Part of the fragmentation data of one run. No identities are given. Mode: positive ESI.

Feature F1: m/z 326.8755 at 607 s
(90.9766) 100
(163.0274) 3
(217.0070) 3

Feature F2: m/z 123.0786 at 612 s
(81.0448) 5
(82.0525) 100
(123.0797) 5

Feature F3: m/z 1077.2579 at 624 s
(91.0571) 30
(285.0110) 7
(287.0070) 11
(299.0614) 12
(300.0620) 5
(357.0673) 12
(359.0255) 6
(360.0262) 5
(361.0242) 15
(1077.2607) 100

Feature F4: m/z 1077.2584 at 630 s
(91.0573) 21
(285.0069) 7
(299.0615) 9
(301.0605) 6
(355.0698) 8
(356.0705) 9
(359.0279) 14
(360.0294) 6
(361.0237) 14
(1077.2621) 100

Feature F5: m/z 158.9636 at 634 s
(90.9767) 100
(118.0398) 3

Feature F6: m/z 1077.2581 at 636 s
(91.0571) 29
(167.0553) 7
(285.0094) 17
(286.0103) 7
(287.0052) 7
(299.0622) 9
(357.0676) 17
(359.0275) 9
(361.0253) 20
(1077.2577) 100

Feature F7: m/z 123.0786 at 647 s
(81.0447) 5
(82.0525) 100
(123.0801) 5

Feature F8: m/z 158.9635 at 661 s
(90.9766) 100
(118.0401) 5
(132.0554) 6

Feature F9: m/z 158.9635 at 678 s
(90.9766) 100
(117.0908) 3

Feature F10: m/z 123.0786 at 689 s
(81.0447) 3
(82.0525) 100
(123.0790) 5

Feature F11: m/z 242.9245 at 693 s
(57.0701) 2
(71.0855) 2
(106.9505) 36
(120.0554) 3
(161.0821) 41
(179.0924) 19
(202.1084) 100
(220.1190) 29

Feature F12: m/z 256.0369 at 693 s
(113.0711) 85
(171.0214) 100
(187.0164) 62
(187.0982) 8
(189.0322) 52
(212.0479) 9
(214.1088) 15
(215.0115) 72
(233.0214) 35
(256.0384) 11

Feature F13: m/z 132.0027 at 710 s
(74.0600) 12
(88.0042) 5
(89.1156) 3
(90.9766) 100
(97.0096) 4

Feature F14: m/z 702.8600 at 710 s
(90.9766) 18
(158.9640) 35
(226.9511) 100

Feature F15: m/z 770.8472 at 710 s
(90.9765) 13
(158.9640) 29
(195.0028) 4
(226.9512) 100
(362.9243) 2

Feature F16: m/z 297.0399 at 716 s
(113.0708) 54
(171.0213) 51
(187.0161) 36
(189.0318) 25
(205.0266) 9
(212.0476) 9
(215.0109) 100
(228.0191) 12
(233.0215) 46
(256.0373) 14

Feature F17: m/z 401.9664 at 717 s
(113.0709) 20
(171.0214) 22
(187.0163) 15
(189.0318) 13
(212.0482) 5
(215.0110) 100
(233.0216) 57
(256.0376) 15
(264.8731) 8
(282.8838) 4

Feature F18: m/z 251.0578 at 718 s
(113.0709) 100
(169.0262) 9
(170.9847) 6
(173.0006) 16
(185.0209) 6
(187.0176) 6
(187.0367) 5
(191.0109) 7
(200.9962) 10
(210.0323) 7

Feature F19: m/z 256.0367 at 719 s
(113.0709) 62
(170.0245) 6
(171.0214) 100
(173.0004) 4
(187.0163) 58
(189.0319) 54
(205.0268) 13
(212.0479) 10
(215.0111) 57
(233.0217) 29

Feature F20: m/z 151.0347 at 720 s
(88.0038) 85
(97.0091) 20
(100.0238) 15
(108.0557) 30
(111.0197) 100
(113.0704) 19
(115.9635) 23
(119.0629) 67
(128.0186) 17
(133.9740) 13

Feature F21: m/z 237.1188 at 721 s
(125.9640) 5
(149.9614) 3
(154.9669) 4
(155.0659) 3
(172.9775) 18
(173.0770) 100
(190.9880) 5
(191.0875) 79
(196.0930) 15
(214.1032) 10

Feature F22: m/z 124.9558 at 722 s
(60.9579) 42
(72.0090) 8
(81.0143) 92
(83.0603) 17
(84.0112) 3
(90.0196) 100
(99.0246) 8
(101.0253) 4
(102.0219) 14
(120.0324) 5

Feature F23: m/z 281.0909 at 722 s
(84.9595) 19
(102.9699) 3
(171.0436) 2
(189.0542) 4
(199.0385) 46
(217.0491) 100
(235.0596) 9
(240.0649) 14

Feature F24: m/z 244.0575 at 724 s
(88.9526) 30
(114.9562) 34
(132.9668) 20
(178.9597) 100
(180.9551) 17
(180.9845) 8
(196.9701) 14
(201.9752) 15
(203.0315) 24
(221.0422) 58

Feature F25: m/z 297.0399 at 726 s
(113.0708) 100
(171.0212) 31
(187.0162) 22
(201.0717) 94
(215.0110) 57
(228.0194) 70
(232.9276) 34
(233.0215) 26
(250.9383) 18
(274.0247) 31

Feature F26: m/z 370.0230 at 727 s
(113.0709) 16
(204.9336) 6
(214.9171) 22
(215.0108) 6
(228.0191) 11
(232.9278) 100
(250.9383) 58
(255.9440) 11
(273.9546) 5
(274.0250) 14

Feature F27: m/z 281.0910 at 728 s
(84.9595) 18
(102.9700) 3
(189.0543) 3
(199.0386) 47
(217.0491) 100
(235.0596) 9
(240.0650) 11

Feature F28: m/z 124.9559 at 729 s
(60.9579) 40
(72.0090) 16
(81.0143) 100
(83.0602) 7
(83.9299) 3
(90.0195) 73
(99.0248) 3

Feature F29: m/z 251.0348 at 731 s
(113.0709) 100
(169.0266) 10
(173.0010) 15
(186.9281) 17
(203.8812) 11
(204.9282) 5
(226.8971) 11
(227.8966) 8
(227.9435) 9
(228.0191) 9

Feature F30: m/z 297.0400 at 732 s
(113.0708) 100
(171.0213) 52
(187.0163) 33
(189.0319) 27
(201.0717) 57
(214.9759) 15
(215.0110) 96
(228.0194) 58
(233.0215) 44
(274.0245) 26

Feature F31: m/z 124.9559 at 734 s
(60.9579) 37
(72.0090) 12
(81.0143) 100
(83.0601) 12
(83.9296) 3
(84.0446) 4
(90.0195) 74
(101.0254) 3
(102.0219) 8
(119.9509) 3

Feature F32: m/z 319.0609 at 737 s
(113.0706) 6
(137.0688) 7
(204.9827) 47
(217.0491) 9
(222.9929) 100
(223.0655) 14
(244.8595) 4
(246.0090) 15
(254.8421) 16
(272.8540) 26

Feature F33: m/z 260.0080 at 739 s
(113.0709) 100
(114.0789) 24
(155.9744) 6
(172.9527) 5
(173.0235) 9
(188.0240) 17
(191.0118) 7
(207.8755) 7
(208.0143) 6
(225.8858) 9

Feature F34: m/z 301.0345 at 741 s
(113.0709) 100
(114.0788) 30
(187.0162) 9
(188.0241) 31
(202.0034) 6
(208.0139) 5
(214.0035) 6
(235.8705) 6
(253.8807) 6
(260.0088) 16

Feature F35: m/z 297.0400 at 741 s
(113.0709) 83
(171.0214) 50
(187.0163) 35
(189.0321) 30
(201.0718) 41
(214.9769) 12
(215.0111) 100
(228.0195) 41
(233.0216) 48
(274.0247) 16

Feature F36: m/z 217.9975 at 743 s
(128.9506) 25
(131.0015) 17
(135.9264) 24
(149.0120) 49
(152.9644) 19
(153.9368) 37
(176.9718) 100
(177.0065) 36
(194.9823) 34
(195.0719) 78

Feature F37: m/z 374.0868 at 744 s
(113.0709) 100
(114.0788) 27
(187.0164) 56
(188.0241) 43
(202.0032) 9
(205.0273) 18
(253.8801) 28
(260.0089) 64
(279.8960) 17
(284.0922) 9

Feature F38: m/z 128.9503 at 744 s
(84.0148) 5
(85.0068) 100
(86.0063) 93
(88.0757) 14
(93.0202) 4
(94.0120) 27
(95.0115) 21
(97.0151) 8
(111.9683) 53
(122.0192) 8

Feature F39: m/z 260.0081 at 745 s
(113.0709) 100
(114.0789) 23
(115.9796) 6
(173.0008) 6
(173.0236) 4
(177.0067) 6
(187.0163) 5
(188.0240) 21
(191.0113) 6
(208.0142) 5

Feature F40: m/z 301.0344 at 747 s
(113.0709) 100
(114.0789) 25
(187.0163) 14
(188.0241) 28
(202.0030) 6
(205.0269) 6
(208.0140) 6
(253.8802) 7
(254.8865) 5
(260.0090) 13

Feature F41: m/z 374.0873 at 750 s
(113.0709) 100
(114.0788) 30
(187.0164) 64
(188.0243) 38
(202.0038) 11
(205.0270) 20
(208.0139) 12
(253.8806) 56
(260.0091) 60
(279.8958) 40

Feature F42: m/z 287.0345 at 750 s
(113.0708) 2
(204.9825) 46
(222.9930) 100
(246.0088) 12

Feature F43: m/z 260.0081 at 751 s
(113.0709) 100
(114.0789) 23
(115.9793) 4
(170.9848) 5
(173.0007) 6
(177.0072) 4
(187.0170) 5
(188.0240) 22
(191.0113) 4
(202.0034) 4

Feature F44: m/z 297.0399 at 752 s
(113.0709) 52
(171.0214) 53
(187.0163) 39
(189.0320) 27
(201.0718) 15
(205.0267) 9
(215.0110) 100
(228.0193) 8
(233.0217) 53
(256.0374) 10

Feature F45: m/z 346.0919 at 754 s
(113.0709) 100
(188.0240) 21
(208.0142) 8
(208.8828) 11
(214.0036) 15
(226.8932) 10
(232.0142) 75
(253.8802) 26
(260.9616) 8
(304.9516) 15

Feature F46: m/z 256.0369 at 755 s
(85.0760) 5
(113.0709) 62
(171.0214) 100
(173.0005) 3
(187.0163) 56
(189.0320) 52
(205.0267) 13
(212.0479) 7
(215.0111) 52
(233.0217) 28

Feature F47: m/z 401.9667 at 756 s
(113.0708) 17
(171.0213) 20
(187.0161) 13
(189.0321) 12
(215.0111) 100
(233.0216) 52
(256.0374) 10
(264.8724) 7
(282.8835) 5
(304.9507) 4

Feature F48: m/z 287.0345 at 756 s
(204.9823) 40
(222.9928) 100
(246.0088) 11

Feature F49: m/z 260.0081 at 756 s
(113.0709) 100
(114.0788) 28
(170.9854) 6
(173.0008) 5
(177.0073) 4
(187.0161) 4
(188.0243) 20
(191.0120) 6
(202.0035) 4
(208.0142) 4

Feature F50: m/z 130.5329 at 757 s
(77.9986) 6
(86.0062) 3
(87.0039) 100
(96.0091) 12
(99.0134) 4
(110.0199) 3
(111.9682) 2
(113.9635) 57

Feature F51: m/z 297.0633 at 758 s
(113.0708) 45
(171.0213) 54
(187.0162) 36
(189.0318) 26
(201.0716) 6
(205.0267) 10
(212.0475) 6
(215.0110) 100
(233.0215) 47
(256.0375) 9

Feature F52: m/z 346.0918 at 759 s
(113.0709) 100
(188.0240) 19
(208.8831) 12
(214.0033) 15
(226.8936) 12
(232.0142) 81
(253.8803) 45
(260.9623) 15
(276.8966) 11
(304.9517) 25

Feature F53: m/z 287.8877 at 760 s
(113.0704) 2
(204.9824) 44
(205.9845) 5
(222.9929) 100
(223.9185) 5
(223.9949) 12
(246.0085) 12

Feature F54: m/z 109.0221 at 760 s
(54.9564) 5
(86.0062) 64
(87.0039) 100
(96.0093) 13
(104.0807) 6

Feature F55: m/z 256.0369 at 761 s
(85.0759) 4
(113.0709) 60
(171.0214) 100
(173.0008) 3
(187.0164) 55
(189.0320) 49
(205.0268) 11
(212.0482) 7
(215.0111) 55
(233.0217) 25

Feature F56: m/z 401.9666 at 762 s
(113.0709) 19
(171.0214) 22
(187.0163) 15
(189.0319) 13
(215.0111) 100
(233.0217) 54
(256.0375) 9
(264.8726) 9
(282.8831) 5
(308.8076) 4

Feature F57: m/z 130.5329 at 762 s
(77.9985) 6
(86.0062) 3
(87.0038) 100
(96.0090) 9
(99.0133) 3
(110.0198) 3
(111.9681) 2
(113.9634) 61

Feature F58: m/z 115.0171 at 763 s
(56.0498) 14
(58.0654) 100
(71.0290) 3
(87.0916) 68

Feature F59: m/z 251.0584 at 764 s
(113.0709) 100
(170.9849) 6
(173.0006) 19
(186.9276) 12
(187.0166) 10
(191.0103) 10
(200.9949) 9
(210.0323) 9
(226.9234) 7
(226.9538) 10

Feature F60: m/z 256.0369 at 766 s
(85.0760) 4
(113.0709) 65
(171.0214) 100
(173.0012) 4
(187.0163) 58
(189.0320) 54
(205.0268) 13
(212.0484) 5
(215.0111) 59
(233.0216) 31

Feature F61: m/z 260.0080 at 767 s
(113.0709) 100
(114.0788) 22
(155.9748) 4
(170.9849) 4
(173.0004) 6
(177.0074) 5
(187.0167) 4
(188.0242) 22
(191.0122) 7
(202.0035) 3

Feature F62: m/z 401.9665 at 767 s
(113.0709) 18
(171.0215) 19
(187.0163) 14
(189.0320) 10
(205.0268) 4
(215.0112) 100
(233.0217) 51
(256.0379) 9
(264.8725) 8
(282.8831) 4

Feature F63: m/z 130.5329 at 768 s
(77.9985) 6
(86.0062) 3
(87.0038) 100
(96.0091) 10
(99.0135) 3
(110.0198) 3
(113.9635) 60

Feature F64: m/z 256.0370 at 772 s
(85.0760) 4
(113.0709) 71
(171.0214) 100
(173.0008) 5
(187.0162) 60
(189.0320) 53
(205.0269) 15
(212.0477) 8
(215.0110) 59
(233.0217) 30

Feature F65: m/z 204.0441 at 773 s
(111.9683) 5
(113.9636) 8
(121.9577) 24
(133.0077) 4
(139.9820) 30
(145.0075) 36
(151.0180) 8
(163.0179) 100
(181.0285) 45
(186.0344) 3

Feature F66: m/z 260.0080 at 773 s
(113.0709) 100
(114.0788) 24
(149.0119) 7
(155.9749) 9
(170.9852) 5
(173.0009) 6
(177.0068) 13
(188.0241) 21
(191.0119) 6
(208.0142) 5

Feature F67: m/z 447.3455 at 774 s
(113.0710) 16
(304.9504) 58
(307.9386) 26
(315.9434) 8
(321.9540) 100
(322.9579) 21
(347.9678) 7
(349.9495) 26
(350.8180) 28
(364.8349) 6

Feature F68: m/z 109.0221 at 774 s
(63.0471) 5
(86.0063) 84
(87.0040) 100
(87.8738) 5
(95.0115) 13
(96.0093) 25

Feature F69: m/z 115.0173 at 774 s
(56.0498) 13
(58.0654) 100
(71.0290) 3
(87.0916) 68

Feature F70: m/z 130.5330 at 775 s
(77.9986) 5
(86.0062) 3
(87.0039) 100
(96.0091) 12
(99.0133) 3
(110.0199) 3
(113.9635) 56

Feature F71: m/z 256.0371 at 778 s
(85.0759) 5
(113.0709) 82
(171.0215) 100
(173.0005) 5
(187.0163) 74
(189.0320) 62
(205.0269) 20
(212.0480) 9
(215.0111) 63
(233.0217) 35

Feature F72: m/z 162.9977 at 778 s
(80.9451) 9
(105.0335) 36
(116.9661) 19
(121.0945) 6
(121.9578) 61
(138.9857) 5
(139.9820) 100
(140.0298) 11
(145.0076) 9
(151.0182) 5

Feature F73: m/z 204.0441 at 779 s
(113.9638) 3
(121.9577) 22
(133.0075) 5
(139.9820) 42
(145.0074) 36
(151.0181) 8
(162.9966) 3
(163.0179) 100
(181.0285) 44
(204.0445) 3

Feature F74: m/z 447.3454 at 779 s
(72.0717) 6
(115.0866) 7
(253.8792) 7
(304.9508) 64
(307.9393) 26
(321.9537) 100
(322.9587) 10
(349.9483) 30
(350.8153) 14

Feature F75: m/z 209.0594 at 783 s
(84.9596) 100
(102.9701) 16
(117.9594) 11
(123.0231) 17
(125.9862) 31
(135.0231) 69
(143.9967) 27
(153.0338) 23
(173.0388) 36
(209.0598) 85

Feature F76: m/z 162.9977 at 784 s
(80.9313) 4
(80.9450) 9
(105.0334) 29
(116.9661) 19
(121.9578) 48
(138.9858) 4
(139.9820) 100
(140.0297) 7
(145.0074) 8
(151.0185) 4

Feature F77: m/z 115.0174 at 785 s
(56.0498) 13
(58.0654) 100
(71.0291) 3
(87.0916) 68

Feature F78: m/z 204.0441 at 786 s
(116.9660) 3
(121.9577) 17
(133.0075) 4
(138.9860) 3
(139.9820) 51
(145.0075) 35
(151.0182) 8
(163.0179) 100
(181.0286) 45
(186.0339) 2

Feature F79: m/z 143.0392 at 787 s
(56.9651) 5
(70.0125) 5
(78.9970) 5
(79.0178) 48
(88.0231) 49
(97.0076) 10
(97.0283) 4
(102.0129) 6
(120.0235) 100
(143.0397) 4

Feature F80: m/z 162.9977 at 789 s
(80.9313) 3
(80.9449) 7
(105.0335) 28
(116.9661) 20
(121.9578) 42
(138.9857) 5
(139.9821) 100
(140.0298) 6
(145.0076) 8
(151.0181) 4

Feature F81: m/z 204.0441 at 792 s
(116.9660) 2
(121.9577) 16
(133.0075) 4
(139.9820) 46
(145.0075) 31
(151.0180) 8
(163.0179) 100
(181.0285) 42
(186.0339) 3
(204.0457) 2

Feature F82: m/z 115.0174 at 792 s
(56.0498) 14
(58.0654) 100
(71.0292) 3
(87.0916) 63

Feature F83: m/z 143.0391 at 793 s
(56.9651) 4
(70.0126) 4
(78.9969) 5
(79.0178) 36
(88.0231) 34
(97.0076) 10
(97.0283) 3
(102.0129) 6
(120.0235) 100
(143.0399) 3

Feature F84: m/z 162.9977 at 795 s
(80.9450) 9
(98.9554) 3
(105.0334) 24
(116.9661) 18
(121.9578) 42
(138.9857) 5
(139.9821) 100
(140.0300) 5
(145.0075) 9
(151.0182) 4

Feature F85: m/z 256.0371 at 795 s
(113.0709) 88
(155.9743) 8
(171.0214) 100
(173.0006) 6
(187.0162) 67
(189.0319) 58
(205.0267) 19
(212.0473) 9
(215.0111) 63
(233.0218) 36

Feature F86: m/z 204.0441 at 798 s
(121.9578) 16
(125.0025) 3
(133.0075) 5
(138.9861) 2
(139.9820) 54
(145.0075) 36
(151.0182) 9
(162.0303) 3
(163.0179) 100
(181.0285) 46

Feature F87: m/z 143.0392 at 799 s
(56.9650) 3
(70.0126) 3
(78.9970) 5
(79.0178) 30
(88.0231) 31
(97.0075) 11
(102.0129) 7
(118.9676) 3
(120.0235) 100
(143.0398) 3

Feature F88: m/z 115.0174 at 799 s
(56.0498) 14
(58.0654) 100
(71.0291) 4
(87.0916) 69

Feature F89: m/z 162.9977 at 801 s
(80.9451) 8
(97.0075) 3
(105.0335) 25
(116.9662) 19
(121.9578) 37
(138.9860) 4
(139.9821) 100
(140.0297) 4
(145.0076) 8
(151.0183) 4

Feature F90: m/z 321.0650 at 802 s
(199.0076) 7
(211.0080) 12
(219.8747) 7
(224.9276) 24
(228.9696) 28
(229.0183) 100
(246.9789) 51
(256.8423) 22
(274.8521) 23
(280.9521) 11

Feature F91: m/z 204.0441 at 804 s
(121.9577) 12
(133.0075) 5
(139.9820) 43
(145.0075) 34
(151.0180) 9
(162.9966) 3
(163.0179) 100
(181.0285) 46
(186.0338) 3
(204.0452) 2

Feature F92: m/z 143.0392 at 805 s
(56.9650) 2
(60.9867) 2
(70.0126) 3
(78.9970) 5
(79.0178) 21
(88.0231) 22
(97.0076) 9
(102.0129) 6
(120.0235) 100
(143.0399) 3

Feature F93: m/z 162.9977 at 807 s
(80.9450) 8
(97.0075) 4
(105.0334) 25
(116.9661) 19
(121.9578) 37
(138.9858) 5
(139.9820) 100
(140.0296) 4
(145.0076) 11
(151.0182) 6

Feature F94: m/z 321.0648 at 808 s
(149.0126) 10
(199.0083) 21
(211.0079) 25
(224.9265) 19
(228.0220) 7
(228.9683) 52
(229.0186) 100
(246.9789) 77
(256.8414) 8
(274.8509) 11

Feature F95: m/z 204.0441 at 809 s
(97.0075) 2
(121.9577) 9
(133.0077) 4
(139.9821) 36
(145.0075) 33
(151.0181) 8
(162.9965) 2
(163.0179) 100
(181.0285) 46
(186.0342) 3

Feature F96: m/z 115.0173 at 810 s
(56.0498) 13
(58.0654) 100
(71.0291) 5
(87.0916) 67

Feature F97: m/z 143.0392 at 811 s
(60.9866) 2
(78.9970) 4
(79.0178) 12
(88.0231) 13
(97.0076) 9
(102.0129) 6
(120.0235) 100
(143.0396) 3

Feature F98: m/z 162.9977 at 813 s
(80.9450) 8
(97.0073) 4
(105.0335) 30
(116.9661) 18
(121.9578) 36
(138.9858) 5
(139.9821) 100
(140.0297) 4
(145.0076) 12
(151.0180) 7

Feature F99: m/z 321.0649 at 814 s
(149.0124) 7
(199.0080) 7
(211.0077) 14
(224.9268) 7
(228.9687) 37
(229.0182) 100
(246.9786) 52
(256.8411) 6
(274.8513) 4

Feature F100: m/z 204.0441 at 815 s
(97.0076) 2
(121.9578) 9
(133.0076) 5
(139.9821) 31
(145.0075) 34
(151.0180) 9
(162.0309) 3
(163.0179) 100
(181.0285) 45
(186.0342) 2

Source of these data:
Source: Elephas maximus
Mass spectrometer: Q Exactive
Preparation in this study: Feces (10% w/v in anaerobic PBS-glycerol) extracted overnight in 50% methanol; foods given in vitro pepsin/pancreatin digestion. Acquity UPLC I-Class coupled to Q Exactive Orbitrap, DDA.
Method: LC-MS/MS, Q Exactive, DDA
Extract: 50% methanol
Material: feces
Study: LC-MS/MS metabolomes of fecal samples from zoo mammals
